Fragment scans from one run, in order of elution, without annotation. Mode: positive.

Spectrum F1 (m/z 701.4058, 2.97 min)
strong (>30%): 701.4073
medium (5-30%): 116.0922 131.0918 199.0905 232.0613 242.1486 302.0696 321.1382 364.7997 420.7230 438.2728 502.3024 554.3749 566.3047 569.3284 594.1904 615.0128 622.9844 629.8588 633.1425 639.6619 658.7286 690.2659 697.3771 698.3726 699.3832 699.5143
weak (<5%): 245.1382 492.2084 512.0847 558.2779 600.5242 638.9661 668.7047 681.9463 698.4258

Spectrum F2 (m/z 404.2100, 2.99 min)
strong (>30%): 404.2102
medium (5-30%): 401.2036 401.6985
weak (<5%): 176.1257 192.8817 193.0392 209.0854 241.1037 244.1552 252.1347 262.1389 270.1366 288.1107 322.1404 326.8337 358.2312 370.1761 371.2056 375.2106 382.7125 382.7670 393.2171 393.7318 402.2021

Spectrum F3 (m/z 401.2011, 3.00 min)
strong (>30%): 398.6866 401.2018
medium (5-30%): 139.0516 145.0172 199.0990 205.0928 213.0526 221.1019 227.1131 231.1139 233.0836 234.0805 245.1382 260.1270 279.2274 303.1040 330.1500 332.1188 335.1595 340.6508 346.3976 347.1791 365.2253 366.1038 373.1202 374.7971 382.2185 389.1711 389.6931 390.1919 391.6941

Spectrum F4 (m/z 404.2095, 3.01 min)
strong (>30%): 404.2080
medium (5-30%): 129.0571 132.0819 136.0635 145.0173 216.0883 298.1830 313.9789 318.0839 324.6692 329.3338 330.7466 331.1651 332.9712 347.1754 349.1980 356.6594 358.0957 362.7816 363.0733 379.1800 384.1262 384.2041 394.1778 401.1993 401.6953 402.1971
weak (<5%): 214.0525 294.1510

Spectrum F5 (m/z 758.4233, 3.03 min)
strong (>30%): 199.1137 227.1037 245.1321 344.1878 588.3159 589.3146 641.3541 758.4233
medium (5-30%): 111.0795 120.0796 143.1243 217.1374 218.1390 222.0848 229.1222 230.1263 247.1309 268.1671 273.1688 345.1938 386.2027 388.2509 415.2334 461.1818 471.2449 491.2602 499.7737 532.3315 572.1603 599.3161 605.9954 607.3180 613.3627 647.1567 648.4779 751.0876

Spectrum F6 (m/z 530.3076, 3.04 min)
strong (>30%): 229.1583
medium (5-30%): 120.0819 127.0877 155.0854 230.1625 245.1345 284.1417 302.1591 376.2367 377.2372 399.2071 484.2921 501.2768 509.2484 509.7504 510.2456 512.3027 530.3092
weak (<5%): 121.0864 183.1548 186.9588 199.1270 217.0747 251.0841 278.1516 283.1862 301.9279 344.1470 360.7275 412.6884 414.1483 420.7556 486.3090 506.0313 523.7942 526.9899

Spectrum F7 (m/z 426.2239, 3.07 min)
strong (>30%): 426.2239
medium (5-30%): 123.0552 129.0210 161.0762 215.1100 218.0884 229.1558 246.0982 254.1226 263.1413 277.1026 287.9756 300.2162 308.3586 323.1121 333.6865 349.1868 379.9395 382.2146 384.2353 393.2130 403.6997 409.8570 415.1608 415.7324 418.4457 423.2110 423.7199 424.1732 424.2184 424.7017

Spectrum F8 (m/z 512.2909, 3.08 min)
strong (>30%): 133.0859 393.2180 512.2883
medium (5-30%): 89.0719 173.0720 177.1106 199.0981 217.1054 243.1261 260.3291 261.1355 274.1426 283.1427 305.1627 320.1694 349.1904 371.2209 375.2015 394.2224 414.2292 429.2305 437.2458 481.2867 482.2605 483.4886 490.2776 495.8288 502.2890 503.2609 508.7776 509.2496 509.7743 510.7751

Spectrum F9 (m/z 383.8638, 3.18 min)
strong (>30%): 383.8610
medium (5-30%): 133.0918 145.0197 163.0333 190.0471 218.9130 227.0412 251.0841 256.8526 293.9328 341.0216 341.2567 344.8964 354.0837 363.1264 368.1769 369.1966

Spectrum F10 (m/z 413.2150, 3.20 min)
strong (>30%): 233.0720 398.8716 413.2151
medium (5-30%): 161.0712 193.0668 221.1462 239.0882 252.1252 271.1280 275.0885 277.0989 283.7990 321.1192 329.8032 335.6622 335.6950 348.8636 358.8112 361.3360 372.1604 379.1878 384.2003 389.1940 395.1419 399.0616 399.2029 400.8794 403.8633 407.8583 410.2114

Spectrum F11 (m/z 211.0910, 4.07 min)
strong (>30%): 211.0902
medium (5-30%): 115.0611 116.0493 134.0688 135.8548 139.0550 140.0517 141.0558 144.0012 151.9775 166.0720 167.0601 168.0642 169.0790 185.0681 192.0707 193.0751 194.0851

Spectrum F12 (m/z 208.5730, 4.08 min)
strong (>30%): 169.0800 193.0810
medium (5-30%): 101.9494 130.9301 140.0490 142.0721 145.9289 148.9087 166.0334 166.8776 167.0575 168.0229 172.0061 176.9343 181.0346 192.0755 195.0644 195.8792

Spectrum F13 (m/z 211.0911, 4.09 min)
strong (>30%): 211.0917
medium (5-30%): 115.0578 140.0517 169.0769 193.0799 194.0835
weak (<5%): 114.0480 116.0551 123.0266 141.0428 142.0699 165.0585 167.0639 168.0701 169.0169 191.0598 192.0708 192.9563 194.9311 205.9482

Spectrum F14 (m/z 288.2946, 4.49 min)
strong (>30%): 288.2941
medium (5-30%): 106.0893 132.9107 168.9032 176.9000 200.8624 210.8434 212.9307 224.2413 235.0095 247.1321 256.9833 260.9135 271.2852 286.2502

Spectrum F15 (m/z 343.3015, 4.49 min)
strong (>30%): 240.2358
medium (5-30%): 116.9187 130.8892 144.0824 158.8526 198.9446 206.8941 231.9916 237.1180 237.8627 241.2348 242.1610 251.8442 253.0893 267.0238 273.8299 284.8252 323.0585 325.7882 341.2016
weak (<5%): 243.0656

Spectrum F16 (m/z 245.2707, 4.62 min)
strong (>30%): 93.0727 148.9039 179.9845 193.9078 205.9283 210.8463 212.1102 213.0962 226.2537 245.2735

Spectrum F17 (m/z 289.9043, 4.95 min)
strong (>30%): 288.2955
medium (5-30%): 108.9662 123.0133 170.9357 173.9759 201.0513 208.8497 215.0430 217.0747 228.8488 235.9159 240.1072 241.9259 270.2935 272.2097 274.9170 287.1595
weak (<5%): 285.0602

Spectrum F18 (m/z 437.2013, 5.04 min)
strong (>30%): 437.2010
medium (5-30%): 119.0205 120.0839 210.8492 247.9519 268.8535 291.0586 293.0639 305.9640 309.2638 310.8152 325.2607 328.7494 330.7936 330.9890 336.9680 351.3271 359.9234 369.1605 386.8479 390.8561 402.2105 435.3383
weak (<5%): 120.8457 155.0528 315.1713 332.8224 340.0124 370.7842 399.2007 400.9869 402.8609 417.1651 435.0187

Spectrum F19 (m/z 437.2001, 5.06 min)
strong (>30%): 437.2019
medium (5-30%): 124.0146 152.0584 188.8782 192.8872 217.0220 228.9812 231.0021 236.0625 256.0086 265.8940 266.8776 297.0816 303.1283 305.8805 309.9287 312.8171 315.1218 315.8107 319.1169 327.8448 333.3124 333.9300 340.8087 346.8679 350.7570 354.0575 364.1125 378.1235 389.1476 392.4305 404.1354 416.5032 430.8721 432.4589 432.7567

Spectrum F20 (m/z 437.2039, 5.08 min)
strong (>30%): 437.2007
medium (5-30%): 84.9646 96.9321 97.9943 216.8579 226.9063 228.8609 280.9382 310.0443 317.0985 318.9073 323.2158 338.3568 344.9075 367.8297 372.2294 376.9178 377.1572 381.8259 383.0161 392.1587 392.8128 394.8059 396.1071 396.8398 402.3222

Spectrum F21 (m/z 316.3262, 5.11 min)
strong (>30%): 316.3264
medium (5-30%): 106.0881 107.0893 154.9439 192.8900 193.0585 194.8784 210.8492 214.8709 221.8567 230.1142 261.2220 266.8419 272.2983 273.0044 279.9324 285.9306 298.3258 299.0938 299.3140 305.1782 312.8206

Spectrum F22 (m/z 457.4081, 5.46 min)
strong (>30%): 457.4095
medium (5-30%): 120.0839 142.0413 149.1418 183.2194 210.8463 219.0130 235.9464 240.9277 250.8321 259.1559 291.1264 294.2841 300.3024 331.8652 334.3226 344.9185 352.3381 354.3532 355.2261 356.2126 367.7306 380.3289 394.2055 396.2576 398.3343 399.1133 399.3383 400.3320 401.8038 409.1446 413.0724 424.1281 424.8206 450.2619 455.3999

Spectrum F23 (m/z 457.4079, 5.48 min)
strong (>30%): 457.4102
medium (5-30%): 380.3229 398.3327
weak (<5%): 110.0610 116.0745 120.0839 134.0550 138.0590 217.1597 223.9888 231.9371 265.2539 282.2699 284.8152 300.2955 328.7602 334.3183 336.3293 353.1113 354.3619 355.3385 362.3158 363.3083 368.7954 380.4398 381.3288 393.7239 395.7708 399.2484 399.3372 409.1688 424.1773 427.1604 434.1729 451.8416 455.3956

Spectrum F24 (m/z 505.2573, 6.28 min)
strong (>30%): 109.0285 152.9402 174.0758 182.0395 240.0579 313.2745 317.8959 322.2226 338.1739 349.2315 383.1679 392.7497 419.2086 419.7038 420.1970 421.8334 423.9152 445.8415 455.8159 467.9377 479.1601 497.2218 505.2531
medium (5-30%): 127.0339 182.9987 234.0500 305.1087 352.8348 359.2031 360.2102 380.2070 442.1620 448.0785 462.7892 465.1840 498.3120

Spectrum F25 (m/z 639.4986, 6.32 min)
strong (>30%): 321.2166 339.2281 357.2389 639.4988
medium (5-30%): 322.2159 323.2234 340.2308 358.2420 375.2489 376.2540
weak (<5%): 341.2325

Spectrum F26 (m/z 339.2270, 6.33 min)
strong (>30%): 321.2180 339.2265
medium (5-30%): 110.9763 119.0162 128.9893 135.1163 139.0094 172.0453 177.1672 178.1693 189.0422 192.8845 227.2120 237.1268 265.2602 297.1742 299.2590 305.2423 320.3403 322.2170 332.1551
weak (<5%): 322.8262

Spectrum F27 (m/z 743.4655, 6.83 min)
strong (>30%): 309.2888 743.4633
medium (5-30%): 107.0872 177.1223 249.1371 251.0936 261.1223 324.8341 371.2363 419.2150 465.1154 514.5858 514.8023 536.8336 552.9663 553.3499 599.8227 623.7890 634.7200 660.0565 661.1351 670.3979 672.7379 688.6993 691.1075 699.4130 703.3649 720.2651 722.7921 724.1134 725.7360 739.4089 740.4549 740.9618 741.4566 741.9096

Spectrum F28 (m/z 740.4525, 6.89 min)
strong (>30%): 143.1457 145.0149 309.2809 310.2900 354.3158 410.9005 443.3756 533.2819 536.3682 538.8815 561.2707 565.5271 567.5266 609.4570 610.3165 620.8419 632.8073 648.7059 680.5188 687.2700 687.3273 693.3734 699.4192 724.7023 728.3852 732.9818 738.0950 738.7778 740.4570

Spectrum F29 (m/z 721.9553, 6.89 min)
strong (>30%): 309.2847 721.9485
medium (5-30%): 138.8945 177.1090 243.1338 264.1683 278.0986 280.8749 305.2616 310.3013 431.1570 465.3127 545.2625 550.4857 550.5323 553.2844 573.8885 635.7175 639.0164 655.7102 665.4224 678.4295 679.4089 684.0618 687.9427 689.3989 704.0297 709.0410 710.9703 714.7087 718.4412 718.6168 718.9384 719.4610 719.9324 720.4411

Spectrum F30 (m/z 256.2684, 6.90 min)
strong (>30%): 256.2672
medium (5-30%): 127.0092 136.9349 161.1343 175.1110 186.8963 190.8926 192.8817 194.8673 211.1497 213.1456 213.8896 214.9263 215.2209 215.8984 220.8772 226.1490 232.9230 244.1428

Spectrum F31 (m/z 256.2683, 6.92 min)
strong (>30%): 256.2673
medium (5-30%): 109.1054 110.9747 149.0641 181.8437 186.9262 191.9492 197.0305 213.1020 216.8697 219.9117 221.8715 223.1056 235.0888 247.1258 248.8265 252.8616 254.1250
weak (<5%): 128.1437 201.9520

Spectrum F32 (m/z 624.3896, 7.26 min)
strong (>30%): 624.3885
medium (5-30%): 133.0873 199.1383 201.1839 230.1203 234.0744 243.0842 255.1629 282.9286 309.2814 310.2941 319.2165 412.8582 482.2737 485.2702 530.2366 536.4926 567.3418 577.3481 605.3200 606.0346 606.6909 610.0120 610.3411 611.3734 612.1260 612.3622 613.3654 613.8814 621.0500 621.4367 621.8870 621.9376 622.0417 622.3933

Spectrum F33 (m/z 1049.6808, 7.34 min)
strong (>30%): 1049.6805
medium (5-30%): 265.1195 273.1819 278.1019 309.2849 366.1496 408.9114 414.0755 430.2284 483.7423 553.2891 565.4816 579.2325 604.9628 636.0686 641.8149 656.2196 736.2054 743.3839 767.4021 768.3500 802.6177 889.0000 911.5629 920.5683 929.5209 938.4986 979.6468 985.0327 1004.1127 1014.5702 1029.4930 1029.9780 1036.6719 1047.0396 1047.6523

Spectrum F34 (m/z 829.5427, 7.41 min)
strong (>30%): 829.5392
medium (5-30%): 192.9563 283.2565 298.9907 309.2852 313.1655 315.9521 318.1726 350.0906 409.1889 419.2517 440.0943 455.2344 477.2726 517.1606 526.7115 547.2643 548.2854 549.2778 583.9618 603.0858 607.0290 622.6967 633.0175 647.4301 699.8932 706.3694 716.6667 767.6281 780.2376 789.5596 805.4489 820.9492 824.7260 827.5006 827.5464

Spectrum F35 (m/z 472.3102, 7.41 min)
strong (>30%): 469.3137 472.3073
medium (5-30%): 107.0852 127.1146 175.0216 177.1117 215.0372 218.0986 221.0043 233.0673 235.9526 260.1174 265.2653 270.2412 309.2852 310.2895 334.8101 337.2163 339.1877 340.8264 365.1683 393.2939 401.0626 403.7637 408.2119 415.2703 419.2395 452.1081 466.6995 466.8156 469.7919 470.3057 470.7890

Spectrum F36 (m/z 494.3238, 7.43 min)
strong (>30%): 492.3046 494.3211
medium (5-30%): 97.9904 133.0896 170.1021 197.0947 200.1105 252.8679 265.2491 278.2711 286.1493 296.8109 309.2875 310.2895 319.2108 340.2875 342.2385 351.2042 419.1947 448.3859 456.1642 459.4708 465.2741 479.4475 481.3831 482.1907 482.2737 491.8053 491.8555 492.4318 492.5439 492.7918

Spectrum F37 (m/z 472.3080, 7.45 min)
strong (>30%): 472.3109
medium (5-30%): 133.0896 247.2384 265.0450 273.8859 277.1012 277.2137 309.2863 310.2852 312.1632 315.2207 334.3045 335.2033 346.8976 348.8339 350.1092 353.9602 363.1037 375.1823 377.2191 383.2497 390.7028 414.1848 415.2419 430.7153 443.2458 447.1191 461.2631 469.2380 469.3211 469.7977 470.2984 470.7931

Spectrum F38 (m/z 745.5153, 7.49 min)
strong (>30%): 745.5192
medium (5-30%): 93.0727 175.1058 189.0587 195.0034 199.1327 261.1384 328.2952 383.2458 414.2820 419.2313 463.2557 477.3290 481.1955 489.6790 535.2910 538.6876 539.7407 548.9655 573.5075 574.4891 576.5286 595.2770 617.8918 625.7029 689.3102 691.3272 694.5837 704.6736 708.8348 719.7902 722.4446 741.5000 743.4680 743.5081 743.6930

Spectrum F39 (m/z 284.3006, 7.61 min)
strong (>30%): 284.3001
medium (5-30%): 106.0811 111.0816 113.0628 149.1394 168.8903 179.1769 182.0986 182.9692 200.1978 215.8925 228.2385 246.7446 247.2447 248.2433 249.0242 261.8975 265.2588 268.8404
weak (<5%): 281.9827

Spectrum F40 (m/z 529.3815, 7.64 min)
strong (>30%): 529.3828
medium (5-30%): 218.9630 226.0294 232.9438 253.9570 309.2919 313.2816 345.2216 352.0694 357.0465 384.7151 392.2122 422.2461 444.7462 445.1447 450.9797 459.1425 459.2065 467.2411 479.2168 484.7796 486.2214 491.3661 494.8330 511.1671 516.9752 519.3611 525.3995 526.2597 526.3878 526.4468 526.5107 527.2274 527.3827 527.4878 527.8370

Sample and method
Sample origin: Lacticaseibacillus rhamnosus
Mass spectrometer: maXis
Preparation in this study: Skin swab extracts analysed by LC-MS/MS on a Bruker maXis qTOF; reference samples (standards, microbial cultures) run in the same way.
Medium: LAC
Title: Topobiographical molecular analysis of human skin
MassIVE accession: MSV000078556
